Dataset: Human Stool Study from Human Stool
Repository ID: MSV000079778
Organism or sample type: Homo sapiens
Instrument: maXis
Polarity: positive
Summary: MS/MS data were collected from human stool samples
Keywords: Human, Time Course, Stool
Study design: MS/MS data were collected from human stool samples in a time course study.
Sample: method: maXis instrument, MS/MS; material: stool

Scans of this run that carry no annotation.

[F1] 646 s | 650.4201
main peaks (above 15% of base peak): 215.058 352.170 353.175 371.186 372.190 373.187. other peaks (below 15%): 271.082 350.154 355.177 370.189.

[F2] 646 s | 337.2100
main peaks (above 15% of base peak): 57.032 110.975 141.131 147.051 147.117 150.089 177.056 224.083 235.149 280.272.

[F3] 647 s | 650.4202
main peaks (above 15% of base peak): 271.083 350.155 352.168 353.176 355.176 370.189 371.186 372.189 373.188. other peaks (below 15%): 334.160.

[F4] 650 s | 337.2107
main peaks (above 15% of base peak): 133.105 141.019 141.128 147.045 149.092 169.074 187.062 196.116 199.096 243.131.

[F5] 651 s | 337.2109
main peaks (above 15% of base peak): 95.053 95.085 98.978 109.105 121.102 123.117 135.116 147.119 223.065 298.271.

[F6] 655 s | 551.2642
main peaks (above 15% of base peak): 523.269 551.263. other peaks (below 15%): 423.253 449.230 463.212 495.275 508.248 524.274 525.275 536.243.

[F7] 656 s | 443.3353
main peaks (above 15% of base peak): 165.091 443.332. other peaks (below 15%): 137.095 166.093 167.099 173.138 255.060 321.252 337.196 355.219.

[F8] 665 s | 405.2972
main peaks (above 15% of base peak): 151.076 152.079 191.105. other peaks (below 15%): 113.003 123.079 163.111 177.090 205.123 358.290 388.281.

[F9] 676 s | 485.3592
main peaks (above 15% of base peak): 485.360. other peaks (below 15%): 133.093 317.202 321.274 322.283 335.181 427.275 482.349 483.336 483.401.

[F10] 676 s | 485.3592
main peaks (above 15% of base peak): 485.359. other peaks (below 15%): 105.069 121.101 169.018 185.102 253.201 257.199 321.275 347.253 483.342.

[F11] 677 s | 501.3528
main peaks (above 15% of base peak): 273.181 499.338 501.352. other peaks (below 15%): 135.118 143.110 185.053 242.122 309.236 388.222 442.068.

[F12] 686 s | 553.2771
main peaks (above 15% of base peak): 509.250 551.265 551.353 553.280. other peaks (below 15%): 165.092 265.186 478.238 523.268 535.263 536.284.

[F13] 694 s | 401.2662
main peaks (above 15% of base peak): 401.264. other peaks (below 15%): 107.082 113.059 125.024 133.932 165.086 176.987 189.129 287.151 340.361.

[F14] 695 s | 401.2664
main peaks (above 15% of base peak): 401.265. other peaks (below 15%): 107.086 109.103 113.059 125.021 167.105 203.036 223.168 299.232 341.244.

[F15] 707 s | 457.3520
main peaks (above 15% of base peak): 162.026 457.350. other peaks (below 15%): 115.055 133.100 133.979 181.965 183.074 185.901 191.186 363.216.

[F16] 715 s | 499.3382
main peaks (above 15% of base peak): 155.011 317.208 499.338. other peaks (below 15%): 109.099 175.111 183.053 199.076 247.172 269.985 435.839.

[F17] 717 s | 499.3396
main peaks (above 15% of base peak): 499.337. other peaks (below 15%): 98.982 107.082 136.125 145.105 155.014 156.018 173.138 319.222 452.253.

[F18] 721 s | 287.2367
main peaks (above 15% of base peak): 97.066 119.088 121.066 131.088 135.079 147.116 157.104 161.129 285.222 287.235.

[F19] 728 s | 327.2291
main peaks (above 15% of base peak): 327.230. other peaks (below 15%): 145.110 148.111 169.043 176.877 225.156 243.880 247.212 247.878 325.276.

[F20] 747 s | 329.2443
main peaks (above 15% of base peak): 327.228. other peaks (below 15%): 105.069 109.103 115.916 121.105 131.105 135.115 211.882 212.881 219.101.

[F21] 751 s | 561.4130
main peaks (above 15% of base peak): 233.083 281.181 337.229 339.253 559.395 561.413. other peaks (below 15%): 149.133 302.210 311.220 421.235.

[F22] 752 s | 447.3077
main peaks (above 15% of base peak): 109.103 149.096 151.072 165.091 166.094 177.087 203.146 205.127 445.339 447.312.

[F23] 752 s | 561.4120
main peaks (above 15% of base peak): 309.203 311.216 339.250 559.401 561.414. other peaks (below 15%): 165.088 273.200 312.227 337.241 559.261.

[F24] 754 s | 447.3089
main peaks (above 15% of base peak): 149.095 151.073 164.080 165.092 166.091 203.103 257.190 387.282 444.452 447.309.

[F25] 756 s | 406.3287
main peaks (above 15% of base peak): 131.090 239.034 339.220 360.324 361.323 362.327 406.325. other peaks (below 15%): 106.074 181.992 348.816.

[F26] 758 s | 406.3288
main peaks (above 15% of base peak): 113.002 169.029 360.323 361.328 362.327 406.330. other peaks (below 15%): 95.050 140.964 321.212 393.899.

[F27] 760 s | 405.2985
main peaks (above 15% of base peak): 360.323 405.298. other peaks (below 15%): 98.973 125.020 134.086 251.075 275.168 347.167 361.319 403.286.

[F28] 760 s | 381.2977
main peaks (above 15% of base peak): 131.000 170.996 174.991 176.986 184.986 185.010 187.005 189.006 199.002 199.026.

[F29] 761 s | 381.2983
main peaks (above 15% of base peak): 131.001 153.021 167.037 170.996 174.989 184.987 185.011 187.008 189.006 199.026.

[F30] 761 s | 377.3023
main peaks (above 15% of base peak): 131.002 142.999 153.019 167.039 170.995 174.990 184.984 185.008 189.006 199.027.

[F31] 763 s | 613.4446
main peaks (above 15% of base peak): 327.226 328.229 332.195 335.213 611.429 613.441. other peaks (below 15%): 333.201 334.211 336.226 610.421.

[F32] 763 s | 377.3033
main peaks (above 15% of base peak): 153.018 167.037 170.994 174.989 185.010 189.005 199.000 199.027 203.016 213.042.

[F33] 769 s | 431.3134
main peaks (above 15% of base peak): 151.077 191.105 414.348 431.313. other peaks (below 15%): 117.924 147.126 169.033 264.148 399.286 415.349.

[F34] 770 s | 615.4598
main peaks (above 15% of base peak): 335.218 337.236 613.443 615.456. other peaks (below 15%): 102.066 245.223 319.229 321.245 327.240 490.733.

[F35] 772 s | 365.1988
main peaks (above 15% of base peak): 156.981 157.019 169.018 170.997 174.990 176.986 185.010 187.008 189.005 199.027.

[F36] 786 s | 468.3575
main peaks (above 15% of base peak): 186.065 227.045 305.278 332.998 403.368 468.354. other peaks (below 15%): 123.117 263.251 353.247 419.321.

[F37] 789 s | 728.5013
main peaks (above 15% of base peak): 728.496. other peaks (below 15%): 157.126 186.126 233.813 256.152 283.173 389.252 447.291 505.337 621.424.

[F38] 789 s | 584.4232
main peaks (above 15% of base peak): 299.140 300.141. other peaks (below 15%): 157.101 184.887 255.141 271.146 284.117 286.129 287.134 301.155.

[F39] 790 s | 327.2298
main peaks (above 15% of base peak): 233.902 251.920 327.229. other peaks (below 15%): 115.968 217.887 243.878 256.261 256.893 261.896 325.212.

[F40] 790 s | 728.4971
main peaks (above 15% of base peak): 447.287 505.344 728.500. other peaks (below 15%): 99.084 186.121 313.195 389.248 401.200 429.303 506.351.

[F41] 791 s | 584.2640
main peaks (above 15% of base peak): 286.132 299.140 300.142. other peaks (below 15%): 227.119 269.106 271.145 287.135 297.123 301.151 584.258.

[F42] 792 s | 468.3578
main peaks (above 15% of base peak): 186.063 361.202 468.359. other peaks (below 15%): 98.969 160.993 187.032 289.180 305.283 429.167 466.532.

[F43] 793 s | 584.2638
main peaks (above 15% of base peak): 286.131 299.139 300.143. other peaks (below 15%): 227.118 269.105 271.106 287.134 297.125 301.154 584.261.

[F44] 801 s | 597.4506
main peaks (above 15% of base peak): 318.213 595.421 597.447. other peaks (below 15%): 91.058 157.101 175.153 177.123 311.294 316.202 319.239.

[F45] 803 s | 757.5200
main peaks (above 15% of base peak): 757.522. other peaks (below 15%): 117.093 215.141 389.254 447.294 448.261 505.336 619.411 621.430 755.465.

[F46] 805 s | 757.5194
main peaks (above 15% of base peak): 757.518. other peaks (below 15%): 99.081 115.074 117.091 157.101 186.129 215.153 331.209 389.253 505.333.

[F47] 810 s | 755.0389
main peaks (above 15% of base peak): 117.091 168.119 233.170 447.310 448.286 505.343 561.317 563.393 621.420 679.476.

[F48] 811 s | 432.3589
main peaks (above 15% of base peak): 149.022 151.077 152.082 164.084 189.087 191.106 192.113 203.101 203.149 415.142.

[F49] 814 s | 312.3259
main peaks (above 15% of base peak): 312.324. other peaks (below 15%): 100.073 124.094 130.122 151.040 171.107 208.189 221.103 229.011 230.147.

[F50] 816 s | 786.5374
main peaks (above 15% of base peak): 117.090 505.339 621.418 786.536. other peaks (below 15%): 389.241 448.287 563.382 616.367 622.416 679.457.

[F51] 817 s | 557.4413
main peaks (above 15% of base peak): 557.438. other peaks (below 15%): 101.068 109.109 160.049 292.074 296.083 305.282 554.486 554.977 555.402.

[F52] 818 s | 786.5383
main peaks (above 15% of base peak): 505.330 786.540. other peaks (below 15%): 157.118 186.123 233.177 447.293 506.339 563.366 679.455 737.515.

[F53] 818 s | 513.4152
main peaks (above 15% of base peak): 513.412. other peaks (below 15%): 168.050 190.905 202.089 213.114 283.266 295.290 452.072 505.328 511.419.

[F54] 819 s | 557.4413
main peaks (above 15% of base peak): 557.441. other peaks (below 15%): 121.101 122.078 175.142 191.180 203.138 275.230 291.229 386.205 555.389.

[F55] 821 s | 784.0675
main peaks (above 15% of base peak): 117.092 157.101 175.132 186.127 389.254 447.290 505.342 563.380 564.379 621.414.

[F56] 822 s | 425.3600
main peaks (above 15% of base peak): 425.360. other peaks (below 15%): 73.085 142.996 154.001 165.091 174.988 177.003 189.002 231.174 371.143.

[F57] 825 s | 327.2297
main peaks (above 15% of base peak): 325.219 327.231. other peaks (below 15%): 192.880 215.223 215.890 220.920 240.274 240.885 255.193 261.904.

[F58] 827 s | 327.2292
main peaks (above 15% of base peak): 115.967 233.894 325.223 327.232. other peaks (below 15%): 118.969 121.099 158.989 164.161 202.868 210.883.

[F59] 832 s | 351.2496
main peaks (above 15% of base peak): 98.985 116.111 153.097 233.185 264.869 284.295 305.131 305.240 349.186 349.235.

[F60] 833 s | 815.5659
main peaks (above 15% of base peak): 815.560. other peaks (below 15%): 186.130 233.170 390.302 447.297 505.332 564.392 621.413 679.448 795.539.

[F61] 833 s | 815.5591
main peaks (above 15% of base peak): 679.465 815.564. other peaks (below 15%): 117.091 175.130 186.125 389.249 447.291 505.338 563.375 621.436.

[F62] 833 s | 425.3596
main peaks (above 15% of base peak): 165.092 205.125 425.359. other peaks (below 15%): 166.100 171.143 173.014 225.127 233.150 281.101 353.180.

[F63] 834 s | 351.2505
main peaks (above 15% of base peak): 171.013 172.177 181.164 221.092 261.210 282.172 284.295 287.242 338.246 349.182.

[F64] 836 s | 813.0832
main peaks (above 15% of base peak): 157.127 175.134 244.162 331.211 447.290 505.338 563.367 622.428 679.460 795.542.

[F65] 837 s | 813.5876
main peaks (above 15% of base peak): 117.091 175.132 177.122 186.116 313.197 389.252 447.294 505.332 622.436 679.452.

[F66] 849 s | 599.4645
main peaks (above 15% of base peak): 319.228 320.229 599.465. other peaks (below 15%): 171.208 249.082 289.281 319.130 351.255 389.227 596.398.

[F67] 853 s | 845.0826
main peaks (above 15% of base peak): 117.087 168.047 186.124 303.835 447.292 501.002 505.324 842.841 843.580 845.089.

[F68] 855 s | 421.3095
main peaks (above 15% of base peak): 153.054 309.187 365.247 421.311. other peaks (below 15%): 154.058 170.995 187.017 284.176 366.251 419.282.

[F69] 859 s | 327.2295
main peaks (above 15% of base peak): 116.971 158.959 192.865 215.892 220.862 233.906 235.894 256.302 325.216 327.231.

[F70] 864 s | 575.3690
main peaks (above 15% of base peak): 105.000 209.055 475.354 476.350. other peaks (below 15%): 111.118 195.044 380.228 493.347 493.371 575.370.

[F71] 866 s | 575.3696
main peaks (above 15% of base peak): 105.001 209.057 210.058 475.353 476.354 575.375. other peaks (below 15%): 117.096 133.150 345.206 573.389.

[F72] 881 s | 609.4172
main peaks (above 15% of base peak): 313.204 400.261 437.276 438.295 438.789 497.339 506.331 554.883 563.370 564.401.

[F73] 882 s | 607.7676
main peaks (above 15% of base peak): 186.116 342.217 389.256 408.744 429.814 438.287 439.315 471.344 505.331 605.457.

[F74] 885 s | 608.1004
main peaks (above 15% of base peak): 331.207 380.747 389.249 390.263 409.267 447.293 467.313 496.820 505.335 563.366.

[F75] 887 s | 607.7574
main peaks (above 15% of base peak): 174.068 186.121 230.008 313.204 380.240 389.254 438.289 438.797 447.296 448.294.

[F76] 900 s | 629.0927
main peaks (above 15% of base peak): 629.099. other peaks (below 15%): 175.132 247.822 333.223 389.255 447.304 467.312 495.297 622.442 627.172.

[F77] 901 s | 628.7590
main peaks (above 15% of base peak): 380.259 628.758. other peaks (below 15%): 389.254 429.278 437.288 447.299 467.313 469.174 496.321 564.386.

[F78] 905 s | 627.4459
main peaks (above 15% of base peak): 371.243 380.743 389.255 438.292 447.273 447.305 467.810 487.315 506.329 561.360.

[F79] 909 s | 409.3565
main peaks (above 15% of base peak): 187.124 394.320 395.339 409.359. other peaks (below 15%): 143.098 186.859 207.135 215.054 327.223 370.030.

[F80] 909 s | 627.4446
main peaks (above 15% of base peak): 273.191 351.228 380.233 400.268 447.294 488.332 503.327 525.361 563.376 606.174.

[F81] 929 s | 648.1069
main peaks (above 15% of base peak): 331.211 438.297 447.286 648.109. other peaks (below 15%): 157.100 371.260 389.258 496.332 505.329 545.381.

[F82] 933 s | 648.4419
main peaks (above 15% of base peak): 117.088 351.239 372.242 467.300 505.331 563.372 603.404 648.445. other peaks (below 15%): 516.374 623.413.

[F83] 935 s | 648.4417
main peaks (above 15% of base peak): 389.254 648.443. other peaks (below 15%): 244.167 322.718 380.245 438.310 447.302 505.344 525.362 554.858.

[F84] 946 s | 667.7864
main peaks (above 15% of base peak): 389.257 390.243 622.410 667.787. other peaks (below 15%): 315.143 342.220 467.306 496.395 563.364 614.210.

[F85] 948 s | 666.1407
main peaks (above 15% of base peak): 216.809 233.168 331.219 350.711 371.240 380.751 389.245 467.311 563.375 647.827.

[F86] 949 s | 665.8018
main peaks (above 15% of base peak): 157.102 244.176 292.172 351.217 380.232 409.267 438.279 448.305 468.317 621.411.

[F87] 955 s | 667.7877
main peaks (above 15% of base peak): 667.788. other peaks (below 15%): 313.204 331.208 371.239 380.238 389.254 409.271 447.304 496.812 505.340.

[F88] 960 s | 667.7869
main peaks (above 15% of base peak): 563.374 667.781. other peaks (below 15%): 175.132 322.202 380.750 408.264 409.268 447.296 467.312 641.416.

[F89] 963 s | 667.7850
main peaks (above 15% of base peak): 667.791. other peaks (below 15%): 117.087 175.135 273.191 357.180 371.239 409.270 496.312 525.353 621.416.

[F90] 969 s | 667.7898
main peaks (above 15% of base peak): 158.965 226.952 496.331 503.317 667.789. other peaks (below 15%): 244.165 273.201 389.249 438.793 563.380.

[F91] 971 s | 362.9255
main peaks (above 15% of base peak): 158.965 226.951. other peaks (below 15%): 140.143 144.115 172.101 224.974 246.200 270.304 317.264 360.195.

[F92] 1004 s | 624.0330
main peaks (above 15% of base peak): 622.029. other peaks (below 15%): 393.970 415.969 455.986 475.992 477.988 540.005 541.006 558.016 624.035.

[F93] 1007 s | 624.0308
main peaks (above 15% of base peak): 622.028. other peaks (below 15%): 393.968 415.972 455.989 475.994 477.990 540.006 541.012 558.017 624.034.

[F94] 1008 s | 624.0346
main peaks (above 15% of base peak): 540.006 622.029. other peaks (below 15%): 331.954 393.970 413.977 455.983 475.993 477.988 558.017 624.033.

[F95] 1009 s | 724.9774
main peaks (above 15% of base peak): 120.144 156.888 208.020 280.904 417.766 603.845 683.946 701.956 703.961 711.951.

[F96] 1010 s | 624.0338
main peaks (above 15% of base peak): 540.006 622.028. other peaks (below 15%): 331.956 393.968 415.971 455.984 475.992 477.990 558.016 624.036.

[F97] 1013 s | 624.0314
main peaks (above 15% of base peak): 622.029. other peaks (below 15%): 393.968 413.976 415.970 455.985 475.995 477.990 540.004 558.014 624.036.

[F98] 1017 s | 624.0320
main peaks (above 15% of base peak): 540.006 622.028. other peaks (below 15%): 331.953 351.960 393.968 413.973 455.988 477.988 558.016 624.028.

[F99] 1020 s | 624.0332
main peaks (above 15% of base peak): 540.006 622.029. other peaks (below 15%): 331.952 393.971 413.976 455.983 475.996 477.990 558.019 624.032.

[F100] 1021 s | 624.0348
main peaks (above 15% of base peak): 540.006 622.031. other peaks (below 15%): 393.972 413.977 415.972 475.992 477.990 541.008 558.016 624.032.
